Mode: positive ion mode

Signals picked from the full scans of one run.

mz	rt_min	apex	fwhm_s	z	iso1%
327.008	5.17	2.2e3	4	-	-
368.280	5.17	3.5e3	3	-	-
348.212	5.17	3.4e3	4	-	-
274.965	5.18	2.7e3	21	-	-
260.925	5.18	2.5e3	5	-	-
215.921	5.18	2.3e3	4	-	-
184.003	5.18	1.1e4	249	-	-
327.178	5.18	2.4e3	2	-	-
90.526	5.19	4.9e3	3	-	-
419.239	5.19	4.2e3	3	-	-
229.142	5.19	2.6e3	7	-	-
282.907	5.19	4.7e3	4	-	-
344.874	5.19	4.0e3	147	-	-
167.548	5.19	3.2e3	32	-	-
236.999	5.19	2.7e3	77	-	-
256.299	5.20	5.1e3	3	-	-
260.922	5.20	2.3e3	2	-	-
288.287	5.21	4.3e3	3	-	-
388.305	5.21	2.6e3	3	-	-
261.110	5.22	2.7e3	26	-	-
790.559	5.22	2.3e3	33	-	-
257.979	5.23	4.4e3	3	-	-
90.506	5.23	5.0e3	2	-	-
345.279	5.23	3.5e3	2	-	-
73.532	5.24	3.3e3	189	-	-
217.104	5.25	2.4e3	2	-	-
257.975	5.25	4.5e3	46	-	-
786.597	5.25	2.6e3	47	1	47
215.921	5.26	2.3e3	5	-	-
256.954	5.27	3.3e3	3	-	-
238.216	5.27	4.2e3	4	-	-
229.142	5.27	2.5e3	2	-	-
247.891	5.27	2.3e3	9	-	-
272.933	5.28	9.5e3	18	-	-
260.238	5.28	2.3e3	3	-	-
839.463	5.29	3.4e3	3	-	-
839.261	5.29	2.7e3	3	-	-
282.907	5.29	4.6e3	11	-	-
839.662	5.29	3.3e3	3	-	-
255.942	5.30	1.6e4	3	-	-
229.139	5.30	2.5e3	5	-	-
255.945	5.32	1.5e4	2	-	-
174.127	5.32	1.0e4	4	1	13
298.274	5.33	6.0e3	3	1	25
209.190	5.33	4.4e3	6	1	17
256.954	5.33	3.4e3	8	-	-
320.255	5.33	3.2e3	3	-	-
169.976	5.33	2.4e3	80	-	-
760.580	5.34	3.0e3	15	-	-
324.235	5.35	9.5e3	3	1	22
168.027	5.35	3.3e3	4	-	-
255.942	5.36	1.6e4	4	-	-
61.008	5.36	6.0e3	182	-	-
242.285	5.39	2.3e3	3	-	-
229.142	5.39	2.7e3	7	-	-
225.911	5.40	2.8e3	5	-	-
167.549	5.40	2.9e3	104	-	-
249.915	5.40	2.3e3	6	-	-
453.170	5.41	6.5e3	6	1	22
217.107	5.41	2.4e3	3	-	-
415.211	5.41	6.2e3	4	1	23
514.316	5.41	3.3e3	4	1	36
358.293	5.42	3.0e3	3	-	-
247.894	5.42	2.2e3	3	-	-
261.107	5.43	2.2e3	3	-	-
90.507	5.43	5.4e3	14	-	-
268.261	5.44	7.6e3	3	-	-
362.172	5.44	4.4e3	3	-	-
627.532	5.44	3.5e3	46	-	-
159.076	5.44	1.0e4	3	-	-
414.327	5.44	2.9e3	3	-	-
538.206	5.44	2.6e3	3	-	-
443.269	5.44	2.6e3	3	-	-
154.006	5.44	2.2e3	3	-	-
325.138	5.45	1.2e4	3	1	16
307.128	5.45	1.0e4	3	-	-
482.322	5.45	6.9e3	3	1	30
521.216	5.45	6.1e3	3	1	31
478.218	5.45	2.5e3	4	-	-
147.035	5.45	2.3e3	13	-	-
288.197	5.46	1.3e4	3	-	-
215.921	5.47	2.3e3	4	-	-
168.023	5.47	3.1e3	54	-	-
337.233	5.48	4.0e3	6	-	-
301.133	5.48	3.0e3	2	-	-
168.028	5.48	3.0e3	2	-	-
261.110	5.48	2.3e3	2	-	-
293.208	5.49	8.6e3	6	1	16
395.325	5.49	4.9e3	3	-	-
249.915	5.49	2.2e3	4	-	-
468.306	5.50	3.0e3	3	-	-
226.145	5.50	3.0e3	3	-	-
311.151	5.50	2.7e3	3	-	-
457.230	5.51	4.8e3	3	1	35
311.144	5.51	2.7e3	4	-	-
188.918	5.51	8.6e3	1	-	-
345.884	5.51	6.7e3	2	-	-
539.208	5.52	1.0e4	3	1	24
531.265	5.53	5.8e3	3	1	30
300.288	5.53	2.4e3	3	-	-
282.281	5.53	2.3e3	3	-	-
258.278	5.54	5.3e3	3	-	-
217.101	5.54	2.6e3	4	-	-
256.954	5.54	3.7e3	6	-	-
242.282	5.54	2.7e3	6	-	-
219.896	5.55	3.1e3	19	-	-
112.978	5.55	1.2e4	255	-	-
249.918	5.55	2.3e3	4	-	-
255.945	5.57	1.6e4	6	-	-
282.903	5.57	4.1e3	3	-	-
70.012	5.57	2.3e3	50	-	-
149.081	5.57	2.4e3	36	-	-
282.907	5.58	4.4e3	7	-	-
229.139	5.58	2.6e3	5	-	-
272.933	5.59	9.1e3	56	-	-
274.965	5.59	2.3e3	18	-	-
455.385	5.60	1.2e4	3	1	25
456.385	5.60	3.3e3	3	-	-
245.914	5.60	2.7e3	11	-	-
440.337	5.60	2.4e3	3	-	-
382.314	5.61	9.4e3	3	1	21
375.210	5.61	2.5e3	3	-	-
627.531	5.61	3.5e3	51	-	-
253.629	5.62	6.1e3	3	-	-
175.132	5.62	5.5e3	3	-	-
149.060	5.62	2.9e3	2	-	-
104.106	5.62	7.8e3	6	-	-
321.131	5.62	4.9e3	4	1	23
490.288	5.63	3.1e3	3	-	-
253.633	5.63	5.2e3	3	2	32
263.201	5.64	9.3e3	3	-	-
282.277	5.64	3.9e3	3	-	-
396.310	5.65	1.4e4	3	1	22
370.350	5.65	3.3e3	3	-	-
452.274	5.65	2.3e3	3	-	-
255.942	5.66	1.6e4	6	-	-
256.954	5.66	3.5e3	3	-	-
225.908	5.66	2.7e3	4	-	-
249.915	5.66	2.3e3	5	-	-
500.276	5.66	6.4e3	3	-	-
129.979	5.66	3.3e3	167	-	-
256.951	5.67	3.2e3	3	-	-
384.293	5.67	3.1e3	4	-	-
350.252	5.68	5.1e3	5	1	30
154.003	5.68	2.9e3	50	-	-
542.323	5.68	7.7e3	3	1	25
229.142	5.68	2.8e3	18	-	-
149.081	5.68	2.6e3	4	-	-
389.249	5.68	2.4e3	4	-	-
147.037	5.68	2.3e3	2	-	-
325.201	5.69	2.3e3	3	-	-
316.319	5.70	2.8e3	3	1	22
325.197	5.70	2.2e3	5	-	-
217.101	5.71	2.7e3	4	-	-
760.581	5.72	4.1e3	25	-	-
229.139	5.73	2.8e3	3	-	-
322.270	5.73	1.5e4	3	1	17
252.269	5.73	7.8e3	3	1	17
266.284	5.73	4.9e3	3	-	-
256.954	5.73	3.4e3	4	-	-
306.296	5.73	3.2e3	3	-	-
384.241	5.73	3.2e3	3	1	28
264.268	5.74	5.5e3	4	-	-
149.059	5.74	4.7e3	3	-	-
249.915	5.74	2.5e3	4	-	-
478.290	5.75	9.6e3	7	1	24
358.168	5.75	4.4e3	3	-	-
82.015	5.75	3.7e3	82	-	-
363.147	5.76	2.9e3	3	-	-
416.337	5.77	1.2e4	3	1	26
125.086	5.77	2.4e3	16	-	-
147.035	5.77	2.3e3	5	-	-
447.185	5.77	2.3e3	2	-	-
245.618	5.77	2.8e3	2	-	-
474.255	5.78	2.7e3	3	-	-
490.222	5.78	2.6e3	3	-	-
225.911	5.79	3.1e3	6	-	-
245.615	5.79	2.2e3	3	-	-
255.942	5.79	1.4e4	14	-	-
266.641	5.80	1.4e4	5	-	-
516.305	5.80	7.3e3	4	1	25
242.282	5.80	7.1e3	4	1	21
578.276	5.80	4.9e3	4	1	29
261.110	5.80	2.5e3	10	-	-
266.638	5.80	1.5e4	5	2	28
308.615	5.80	2.8e3	6	-	-
337.271	5.81	4.8e3	8	-	-
482.326	5.82	3.5e3	3	1	34
219.896	5.82	2.7e3	28	-	-
217.104	5.83	2.7e3	3	-	-
258.278	5.83	1.4e4	3	1	17
245.914	5.83	2.2e3	8	-	-
304.300	5.84	8.3e3	3	1	28
498.356	5.84	4.5e3	3	1	26
277.236	5.85	6.5e3	3	-	-
282.907	5.85	4.1e3	4	-	-
527.131	5.86	9.2e3	4	1	23
366.320	5.86	2.7e3	4	-	-
511.156	5.86	1.4e4	4	1	27
256.299	5.86	5.6e3	3	-	-
325.197	5.86	5.1e3	4	1	18
344.245	5.86	4.4e3	3	-	-
282.903	5.86	3.9e3	2	-	-
437.190	5.86	2.4e3	29	-	-
284.292	5.88	3.9e3	4	-	-
330.300	5.88	3.0e3	4	-	-
761.580	5.88	2.2e3	5	-	-
302.305	5.88	1.2e4	3	1	19
256.954	5.88	3.3e3	8	-	-
415.353	5.90	1.5e4	3	1	25
229.142	5.90	2.8e3	8	-	-
361.272	5.90	8.8e3	4	1	24
344.313	5.90	3.4e3	3	1	23
524.272	5.90	3.3e3	3	1	23
540.237	5.90	3.2e3	3	1	24
497.196	5.90	3.2e3	3	1	30
270.625	5.90	3.2e3	2	-	-
479.185	5.90	2.3e3	3	-	-
279.647	5.91	9.7e3	3	2	32
542.320	5.91	5.4e3	3	1	28
291.646	5.92	5.4e3	3	2	40
217.104	5.92	2.8e3	6	-	-
566.320	5.92	2.3e3	3	1	31
291.196	5.93	4.5e3	3	-	-
282.907	5.94	4.0e3	5	-	-
125.083	5.94	2.7e3	10	-	-
491.245	5.94	4.4e3	33	-	-
442.351	5.95	8.7e3	4	1	27
111.009	5.95	2.2e3	126	-	-
790.550	5.95	2.5e3	3	1	49
260.641	5.96	6.3e3	3	-	-
370.355	5.96	4.0e3	27	-	-
566.277	5.96	2.8e3	3	1	34
790.555	5.96	2.6e3	27	-	-
260.638	5.96	6.9e3	4	-	-
548.273	5.96	2.4e3	4	1	39
521.196	5.96	2.3e3	3	-	-
564.241	5.96	2.3e3	3	-	-
635.253	5.97	3.1e3	3	1	30
570.280	5.97	2.7e3	4	1	32
579.292	5.98	3.2e3	5	1	40
652.291	5.98	2.3e3	3	1	33
659.248	5.98	1.2e4	4	1	27
643.281	5.98	9.6e3	4	1	31
302.213	5.98	3.6e3	4	-	-
349.099	5.98	2.6e3	3	2	35
234.040	5.98	2.5e3	20	-	-
303.647	5.99	9.3e3	3	2	33
361.272	5.99	7.9e3	4	1	29
337.272	5.99	4.5e3	3	-	-
546.275	5.99	3.2e3	2	-	-
479.185	5.99	1.2e4	3	1	23
524.274	5.99	9.8e3	3	1	25
497.196	5.99	8.7e3	3	1	22
270.625	5.99	7.2e3	4	-	-
473.196	5.99	5.3e3	4	1	18
258.623	5.99	4.8e3	3	-	-
516.239	5.99	4.5e3	3	1	22
460.279	5.99	3.1e3	4	-	-
271.124	5.99	2.6e3	3	-	-
540.240	6.00	8.2e3	3	-	-
330.128	6.00	6.7e3	6	-	-
590.317	6.00	5.3e3	4	1	28
500.269	6.00	4.6e3	4	-	-
484.279	6.00	4.2e3	3	1	23
313.233	6.00	2.7e3	10	-	-
258.130	6.01	2.5e3	9	-	-
318.878	6.01	9.7e3	2	-	-
101.950	6.01	9.0e3	1	-	-
316.053	6.01	6.8e3	1	-	-
77.038	6.01	3.1e3	1	-	-
457.398	6.02	1.3e4	3	1	24
628.289	6.02	9.4e3	3	1	28
621.283	6.02	9.3e3	3	1	23
558.291	6.02	4.7e3	3	1	25
313.634	6.02	4.6e3	4	2	40
483.245	6.02	4.5e3	2	-	-
333.622	6.02	4.3e3	4	2	40
645.280	6.02	3.4e3	4	1	27
330.624	6.02	3.0e3	4	-	-
544.579	6.02	2.8e3	2	-	-
321.623	6.02	1.1e4	4	2	37
271.656	6.02	7.9e3	4	2	45
459.354	6.02	6.4e3	4	-	-
539.312	6.02	3.9e3	3	2	64
627.294	6.02	3.5e3	3	-	-
314.305	6.02	3.4e3	3	1	27
283.657	6.02	3.0e3	4	2	45
588.311	6.03	3.6e3	4	-	-
551.310	6.03	2.9e3	2	2	58
327.079	6.03	3.5e3	4	-	-
177.953	6.04	2.8e3	17	-	-
217.107	6.04	2.6e3	4	-	-
436.283	6.04	6.6e3	6	-	-
125.086	6.05	2.8e3	6	-	-
435.286	6.06	9.0e3	34	-	-
472.341	6.06	5.5e3	3	1	30
255.942	6.07	1.4e4	5	-	-
239.966	6.07	9.0e3	17	-	-
289.153	6.07	2.6e3	4	-	-
185.114	6.08	4.1e3	88	-	-
256.954	6.08	3.2e3	20	-	-
341.303	6.08	3.1e3	31	-	-
257.975	6.09	3.5e3	8	-	-
229.139	6.09	3.0e3	6	-	-
330.335	6.10	1.3e4	3	1	24
475.278	6.10	3.0e3	28	-	-
468.360	6.10	2.8e3	2	-	-
386.325	6.11	9.1e3	3	1	24
466.291	6.11	6.1e3	3	1	21
235.169	6.12	7.2e3	3	-	-
282.907	6.12	4.3e3	8	-	-
273.643	6.12	3.9e3	3	-	-
528.306	6.13	3.7e3	3	1	35
217.104	6.13	3.3e3	5	-	-
365.139	6.13	2.2e3	2	-	-
492.244	6.14	2.6e3	5	-	-
476.278	6.14	2.5e3	4	1	26
454.294	6.15	1.1e4	3	1	20
313.273	6.15	8.6e3	3	1	24
570.354	6.15	7.0e3	3	1	31
546.355	6.15	4.1e3	3	1	32
279.233	6.16	6.5e3	3	-	-
286.310	6.16	4.0e3	4	1	20
462.296	6.16	9.3e3	3	1	25
370.355	6.16	4.3e3	24	-	-
286.307	6.16	3.5e3	3	-	-
225.911	6.16	3.3e3	8	-	-
564.313	6.16	3.1e3	4	1	43
371.769	6.16	2.2e3	4	-	-
459.245	6.16	2.2e3	4	-	-
184.072	6.17	1.0e4	1	-	-
301.635	6.17	3.6e3	3	2	45
125.086	6.17	3.1e3	11	-	-
309.623	6.17	1.1e4	3	2	27
597.280	6.17	7.0e3	3	1	39
276.650	6.17	5.2e3	4	2	33
534.295	6.17	3.9e3	3	-	-
452.317	6.17	3.8e3	3	-	-
515.313	6.17	3.2e3	3	2	57
457.275	6.18	1.6e4	3	1	17
340.320	6.18	5.8e3	4	-	-
240.099	6.18	4.1e3	2	-	-
452.323	6.18	3.8e3	3	1	21
336.220	6.18	3.3e3	3	-	-
229.139	6.19	2.9e3	3	-	-
341.303	6.20	3.2e3	13	-	-
217.101	6.21	3.0e3	3	-	-
184.002	6.21	9.0e3	6	-	-
259.631	6.21	4.3e3	5	2	26
282.907	6.21	4.1e3	5	-	-
413.271	6.21	2.3e3	4	-	-
301.075	6.22	3.5e3	49	-	-
125.082	6.22	2.9e3	3	-	-
257.975	6.23	3.0e3	7	-	-
246.125	6.23	2.5e3	8	-	-
255.945	6.23	1.2e4	4	-	-
229.142	6.23	3.0e3	7	-	-
761.591	6.23	2.9e3	5	-	-
399.769	6.23	2.5e3	15	2	49
504.308	6.24	9.1e3	3	-	-
303.231	6.24	5.8e3	4	-	-
332.330	6.24	3.4e3	3	1	28
412.340	6.24	3.2e3	3	-	-
475.279	6.24	2.7e3	3	-	-
217.104	6.24	3.5e3	5	-	-
344.873	6.24	2.6e3	9	-	-
796.538	6.25	1.0e4	3	1	40
627.538	6.25	2.9e3	3	-	-
398.326	6.25	2.8e3	5	-	-
548.294	6.25	3.1e3	3	1	34
292.655	6.26	9.4e3	3	2	31
757.468	6.26	8.1e3	3	-	-
329.209	6.27	6.8e3	3	1	17
297.261	6.27	4.2e3	3	-	-
225.911	6.27	3.5e3	3	-	-
401.286	6.27	2.9e3	4	1	24
336.310	6.27	1.4e4	3	1	20
151.096	6.27	8.0e3	3	-	-
380.334	6.27	5.3e3	3	1	23
316.231	6.27	4.5e3	4	-	-
375.203	6.27	4.1e3	3	1	19
365.139	6.28	6.8e3	4	1	25
538.248	6.28	5.3e3	3	-	-
255.628	6.28	5.2e3	3	-	-
352.306	6.28	3.4e3	3	-	-
605.305	6.28	3.2e3	5	-	-
729.416	6.28	2.7e3	4	1	48
530.323	6.28	2.5e3	3	-	-
282.277	6.28	2.4e3	3	-	-
449.197	6.28	9.9e3	3	1	17
454.513	6.28	6.6e3	2	-	-
568.334	6.28	5.1e3	4	1	31
490.223	6.28	3.3e3	3	-	-
258.133	6.28	2.9e3	3	-	-
691.465	6.28	2.8e3	4	1	66
390.339	6.29	4.0e3	3	-	-
258.130	6.29	2.6e3	4	-	-
513.264	6.29	5.3e3	3	2	41
664.724	6.29	2.7e3	3	-	-
